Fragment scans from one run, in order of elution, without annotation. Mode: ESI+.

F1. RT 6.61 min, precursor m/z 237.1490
>50%: 237.1488 | 10-50%: 159.1171, 181.0862 | <10%: 121.0650, 131.0857, 135.0806, 137.0599, 163.0756, 177.1273, 219.1384

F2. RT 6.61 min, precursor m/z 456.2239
>50%: 283.1328, 343.1548, 361.1282, 361.1660, 375.1845, 389.1659, 403.1778, 407.1804, 421.1468, 421.1944

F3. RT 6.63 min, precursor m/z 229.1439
>50%: 109.1014 | 10-50%: 119.0858, 137.0963, 155.1069, 165.0914, 173.1176, 229.1437 | <10%: 81.0702, 91.0544, 95.0857

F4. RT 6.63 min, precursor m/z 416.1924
>50%: 261.1129, 275.1284, 289.1072, 303.1227, 321.1335, 335.1492, 339.1450, 349.1286, 367.1394, 381.1546

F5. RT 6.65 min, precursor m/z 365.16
>50%: 365.1601 | 10-50%: 213.1283, 227.1074, 241.1226, 259.1335, 287.1282, 305.1390, 319.1550, 347.1497, 347.1865

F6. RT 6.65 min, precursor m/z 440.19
>50%: 327.1597, 345.1337, 345.1711, 373.1254, 377.1571, 387.1840, 391.1356, 405.1457, 405.1922, 423.1587

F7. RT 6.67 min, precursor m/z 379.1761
>50%: 301.1439, 361.1655, 379.1769 | 10-50%: 241.1229, 255.1387, 273.1484, 283.1332, 315.1594, 343.1545, 347.1521

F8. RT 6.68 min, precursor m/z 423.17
>50%: 173.0963, 239.1075, 241.1230, 285.1145, 299.1261, 317.1377, 327.1577, 345.1317, 345.1689, 391.1341

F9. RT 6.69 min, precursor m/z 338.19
>50%: 302.2118, 338.1895 | 10-50%: 146.0967, 215.1275, 321.1704 | <10%: 275.1641, 303.1228, 303.1594, 306.1346, 321.1333

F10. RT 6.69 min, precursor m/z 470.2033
>50%: 127.0756, 315.1227, 329.1385, 357.1340, 375.1441, 403.1324, 407.1703, 421.1451, 435.1559, 453.1727

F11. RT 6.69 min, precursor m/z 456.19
>50%: 329.1387, 343.1547, 361.1275, 361.1659, 389.1632, 403.1755, 407.1237, 407.1788, 421.1457, 421.1932

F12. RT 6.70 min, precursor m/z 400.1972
>50%: 287.1280, 305.1383, 319.1542, 333.1335, 337.1646, 351.1447, 365.1598, 383.1715 | 10-50%: 259.1333, 347.1494

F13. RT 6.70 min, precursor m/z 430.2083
>50%: 275.1281, 303.1230, 317.1390, 321.1335, 335.1494, 345.1338, 349.1656, 363.1446, 381.1578, 395.1731

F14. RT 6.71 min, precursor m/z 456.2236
>50%: 343.1547, 352.2391, 361.1656, 375.1839, 389.1637, 403.1765, 407.1784, 421.1467, 421.1964, 456.2276

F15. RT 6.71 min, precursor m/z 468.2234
>50%: 355.1548, 373.1659, 387.1848, 401.1631, 419.1774, 433.1928, 451.2092 | 10-50%: 405.1483, 415.1768, 433.1436

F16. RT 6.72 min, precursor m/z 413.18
>50%: 413.1783 | 10-50%: 215.1075, 271.1335, 275.1285, 303.1234, 317.1388, 345.1335, 364.1458, 378.1599, 396.1724

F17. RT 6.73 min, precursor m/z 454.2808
>50%: 350.2335, 454.2815 | 10-50%: 318.2069 | <10%: 286.1799, 359.1494, 373.1654, 387.1446, 405.1536, 419.1668, 437.1804

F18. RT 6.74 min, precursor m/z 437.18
>50%: 437.1838 | 10-50%: 89.0599, 99.0442, 161.0963, 299.1277, 313.1436, 327.1234, 341.1389, 359.1495, 387.1444

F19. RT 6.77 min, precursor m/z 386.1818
>50%: 114.1280, 231.1024, 291.1229, 319.1175, 319.1545, 323.1493, 337.1284, 351.1442, 351.1816, 369.1545

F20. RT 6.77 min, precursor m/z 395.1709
>50%: 271.1335, 299.1280, 317.1391, 395.1706 | 10-50%: 229.1226, 257.1174, 331.1545, 345.1340, 363.1470, 377.1586

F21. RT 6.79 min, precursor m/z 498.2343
>50%: 311.1276, 339.1593, 343.1548, 385.1649, 403.1816, 413.1587, 431.1720, 445.1848, 449.1902, 463.2066

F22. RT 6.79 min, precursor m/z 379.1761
>50%: 301.1438, 361.1658, 379.1762 | 10-50%: 157.1013, 213.1277, 241.1228, 255.1377, 283.1335, 315.1596, 319.1552

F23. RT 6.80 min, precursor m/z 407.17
>50%: 407.1703 | 10-50%: 227.1077, 241.1223, 283.1333, 301.1439, 311.1272, 329.1386, 343.1553, 375.1433, 389.1536

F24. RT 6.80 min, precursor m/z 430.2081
>50%: 168.1022, 257.1176, 303.1226, 317.1386, 335.1494, 353.1598, 363.1442, 377.1604, 381.1548, 395.1724

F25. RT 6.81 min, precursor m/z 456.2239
>50%: 329.1384, 343.1549, 347.1496, 361.1281, 361.1655, 389.1637, 403.1750, 407.1778, 421.1924, 439.2075

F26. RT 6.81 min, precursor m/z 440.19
>50%: 327.1599, 345.1337, 363.1444, 373.1278, 373.1665, 387.1834, 391.1335, 405.1451, 405.2011, 423.1559

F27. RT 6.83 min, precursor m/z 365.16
>50%: 287.1284, 365.1592 | 10-50%: 227.1075, 241.1228, 259.1336, 287.1643, 305.1385, 319.1544, 333.1352, 347.1490

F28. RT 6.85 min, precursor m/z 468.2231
>50%: 313.1430, 327.1595, 355.1545, 373.1675, 387.1825, 401.1618, 415.1731, 419.1769, 433.1895, 451.2076

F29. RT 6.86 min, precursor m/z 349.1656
>50%: 349.1654 | 10-50%: 81.0702, 229.1230, 243.1387, 271.1334, 285.1492, 289.1445, 303.1594, 317.1406, 331.1544

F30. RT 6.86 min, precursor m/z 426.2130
>50%: 331.1544, 345.1703, 359.1494, 377.1605, 391.1776, 409.1908 | 10-50%: 313.1434, 349.1652, 363.1825, 373.1648

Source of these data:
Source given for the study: environmental samples
Instrument: Q Exactive
Preparation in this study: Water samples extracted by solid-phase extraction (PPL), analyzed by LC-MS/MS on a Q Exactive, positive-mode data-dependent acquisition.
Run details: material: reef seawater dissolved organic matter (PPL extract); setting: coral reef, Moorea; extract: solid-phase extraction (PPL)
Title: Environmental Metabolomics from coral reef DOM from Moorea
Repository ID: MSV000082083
